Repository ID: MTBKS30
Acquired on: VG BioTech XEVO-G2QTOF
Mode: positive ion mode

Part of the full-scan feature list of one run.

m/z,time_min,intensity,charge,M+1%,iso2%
95.048,2.04,1.0e2,-,-,-
119.049,2.04,3.7e2,-,-,-
151.075,2.05,1.1e3,-,-,-
152.079,2.06,7.9e1,-,-,-
251.139,2.21,2.8e2,-,-,-
72.079,2.21,6.6e1,-,-,-
135.041,2.22,9.4e1,-,-,-
234.111,2.22,7.8e1,-,-,-
117.031,2.22,7.5e1,-,-,-
145.030,2.23,5.9e1,-,-,-
163.039,2.23,3.4e2,-,-,-
120.080,2.27,1.9e3,-,-,-
103.053,2.27,1.3e2,-,-,-
166.085,2.28,3.5e2,-,-,-
121.081,2.29,1.9e2,-,-,-
107.049,2.29,3.9e1,-,-,-
137.061,2.33,1.2e2,-,-,-
197.081,2.34,7.0e1,-,-,-
89.037,2.42,1.6e2,-,-,-
251.139,2.42,1.2e3,-,-,-
145.027,2.42,3.9e2,-,-,-
135.044,2.42,3.3e2,-,-,-
89.107,2.42,1.9e2,-,-,-
72.081,2.42,1.7e2,-,-,-
163.038,2.43,1.2e3,-,-,-
234.113,2.43,3.6e2,-,-,-
117.034,2.46,2.4e2,-,-,-
252.143,2.46,1.8e2,-,-,-
117.028,2.47,7.4e1,-,-,-
89.040,2.47,4.7e1,-,-,-
165.091,2.66,1.1e2,-,-,-
89.039,2.67,5.1e2,-,-,-
107.048,2.67,1.5e2,-,-,-
145.028,2.68,1.5e3,-,-,-
79.052,2.68,6.2e1,-,-,-
163.039,2.69,3.4e3,1,12,-
117.034,2.69,1.0e3,-,-,-
135.044,2.69,1.1e3,-,-,-
146.027,2.69,1.3e2,-,-,-
90.041,2.69,7.2e1,-,-,-
79.055,2.80,5.6e2,-,-,-
77.037,2.80,1.4e2,-,-,-
135.080,2.82,1.3e4,1,10,1
105.070,2.82,3.0e3,-,-,-
120.057,2.82,6.9e2,1,13,-
91.054,2.82,1.9e2,-,-,-
107.084,2.82,6.0e1,-,-,-
77.039,2.83,2.4e2,-,-,-
92.058,2.84,8.5e1,-,-,-
91.048,2.84,6.9e1,-,-,-
119.050,2.84,3.5e1,-,-,-
103.054,2.84,8.3e2,1,7,-
106.074,2.84,3.0e2,-,-,-
106.070,2.87,1.6e2,-,-,-
137.091,2.89,6.8e1,-,-,-
137.085,2.91,1.1e2,-,-,-
137.061,2.94,5.7e1,-,-,-
449.107,3.03,3.5e3,1,18,5
287.055,3.03,3.3e3,-,-,-
759.193,3.03,5.8e1,-,-,-
596.164,3.03,5.4e1,-,-,-
757.220,3.05,1.9e3,-,-,-
449.107,3.14,4.3e3,-,-,-
757.218,3.14,3.5e3,1,37,-
611.161,3.14,1.6e3,1,23,-
85.027,3.14,1.1e2,-,-,-
287.055,3.15,4.8e3,1,23,-
451.104,3.15,1.6e2,-,-,-
145.027,3.21,7.7e2,-,-,-
117.032,3.21,3.2e2,-,-,-
89.037,3.21,1.6e2,-,-,-
149.060,3.21,6.5e1,-,-,-
145.028,3.30,3.1e2,-,-,-
163.037,3.39,7.1e2,-,-,-
89.038,3.41,1.6e2,-,-,-
117.034,3.42,1.7e2,-,-,-
149.094,3.47,4.7e1,-,-,-
207.140,3.47,4.0e1,-,-,-
235.181,3.60,1.5e3,1,22,-
86.096,3.61,1.2e3,-,-,-
87.099,3.61,1.7e2,-,-,-
87.103,3.61,5.7e1,-,-,-
224.164,3.85,9.6e2,-,-,-
129.053,3.89,1.9e2,-,-,-
85.027,3.89,1.3e2,-,-,-
613.157,3.89,4.2e1,-,-,-
303.050,3.90,7.5e3,1,17,-
611.161,3.90,1.1e3,-,-,-
465.102,3.90,1.0e3,1,32,-
85.029,4.18,2.1e2,-,-,-
147.063,4.18,1.3e2,-,-,-
287.055,4.19,9.4e3,1,19,-
595.168,4.19,1.3e3,1,27,-
449.107,4.19,1.3e3,1,31,6
71.050,4.19,9.2e1,-,-,-
129.056,4.19,2.9e2,-,-,-
562.194,4.36,4.4e2,-,-,-
177.056,4.37,3.6e2,-,-,-
315.142,4.38,6.9e1,-,-,-
608.274,4.45,5.7e1,-,-,-
577.300,4.51,1.7e2,-,-,-
578.309,4.52,4.0e1,-,-,-
624.285,4.57,1.3e3,1,25,-
607.274,4.57,5.8e2,-,-,-
608.292,4.63,1.8e3,1,19,-
169.086,4.63,4.9e2,-,-,-
263.142,4.63,1.1e2,-,-,-
169.085,4.82,1.3e2,-,-,-
606.271,4.83,3.1e2,-,-,-
438.192,4.98,1.9e3,1,21,-
625.294,4.98,6.9e2,-,-,-
122.027,4.98,5.0e2,-,-,-
624.282,4.99,2.2e3,-,-,-
441.301,5.13,2.3e2,-,-,-
123.085,5.29,6.6e1,-,-,-
125.096,5.33,1.6e2,-,-,-
169.086,5.37,2.2e3,1,14,-
503.266,5.37,1.8e3,-,-,-
1122.501,5.37,5.7e2,-,-,-
299.162,5.37,1.7e2,-,-,-
565.200,5.37,1.3e2,-,-,-
583.221,5.41,1.1e3,-,-,-
485.255,5.41,9.9e2,-,-,-
123.080,5.46,3.3e2,-,-,-
169.085,5.51,1.5e3,-,-,-
125.096,5.55,2.3e2,-,-,-
107.085,5.56,6.7e1,-,-,-
157.102,5.72,9.7e1,-,-,-
155.086,5.72,6.9e1,-,-,-
170.088,5.79,3.1e2,-,-,-
125.059,5.79,8.1e1,-,-,-
531.205,5.81,2.8e2,-,-,-
153.089,5.81,8.7e1,-,-,-
567.226,5.82,2.3e3,1,32,-
123.079,5.82,3.0e2,-,-,-
549.217,5.82,1.5e2,-,-,-
283.167,5.82,1.3e2,-,-,-
433.218,5.82,3.6e1,-,-,-
169.085,5.83,2.3e3,-,-,-
151.072,5.83,9.9e1,-,-,-
469.250,5.83,9.8e1,-,-,-
263.136,5.83,7.7e1,-,-,-
381.139,5.84,1.8e2,-,-,-
124.083,5.84,5.9e1,-,-,-
433.236,5.86,1.8e2,1,37,-
451.236,5.86,1.0e2,-,-,-
151.078,5.89,9.7e1,-,-,-
123.081,6.00,2.2e2,-,-,-
169.086,6.04,1.8e3,1,11,-
485.254,6.04,1.8e3,-,-,-
299.167,6.04,4.3e2,-,-,-
281.153,6.04,2.5e2,-,-,-
549.220,6.17,1.2e2,-,-,-
169.085,6.20,1.2e2,-,-,-
263.147,6.22,6.0e1,-,-,-
123.080,6.27,1.3e2,-,-,-
451.248,6.39,3.6e2,-,-,-
157.101,6.48,6.5e1,-,-,-
265.159,6.52,1.6e2,-,-,-
171.083,6.52,6.2e1,-,-,-
451.265,6.63,1.6e2,-,-,-
251.179,6.72,1.4e2,-,-,-
173.096,6.88,3.0e2,-,-,-
977.577,6.88,1.1e2,-,-,-
883.470,6.88,5.1e1,-,-,-
195.079,6.88,3.9e1,-,-,-
973.530,6.89,3.0e4,1,63,24
469.258,6.89,2.0e4,1,34,5
283.169,6.89,1.3e4,1,23,-
169.086,6.89,9.1e3,1,12,-
433.237,6.89,8.1e3,1,38,5
265.158,6.89,6.2e3,1,21,-
451.248,6.89,4.0e3,1,27,4
301.180,6.89,3.8e3,1,24,-
415.227,6.89,2.4e3,1,30,9
955.510,6.89,8.9e2,1,55,-
397.214,6.89,7.5e2,-,-,-
901.488,6.89,4.7e2,1,41,-
435.250,6.89,4.0e2,-,-,-
955.543,6.89,3.9e2,1,90,38
337.168,6.89,3.5e2,-,-,-
123.080,6.89,2.9e2,-,-,-
291.169,6.89,1.8e2,-,-,-
193.103,6.89,1.2e2,-,-,-
387.223,6.89,9.5e1,-,-,-
305.152,6.89,8.2e1,-,-,-
151.074,6.89,6.9e1,-,-,-
937.511,6.90,1.9e3,1,60,15
281.153,6.90,7.4e2,-,-,-
247.148,6.90,5.9e2,-,-,-
637.331,6.90,5.3e2,1,30,-
125.097,6.90,3.2e2,-,-,-
655.352,6.90,2.4e2,-,-,-
287.146,6.90,2.0e2,-,-,-
398.213,6.90,1.7e2,-,-,-
387.234,6.90,1.6e2,-,-,-
309.185,6.92,1.2e2,-,-,-
471.271,7.00,6.5e1,-,-,-
469.272,7.03,1.3e2,-,-,-
109.064,7.19,5.4e1,-,-,-
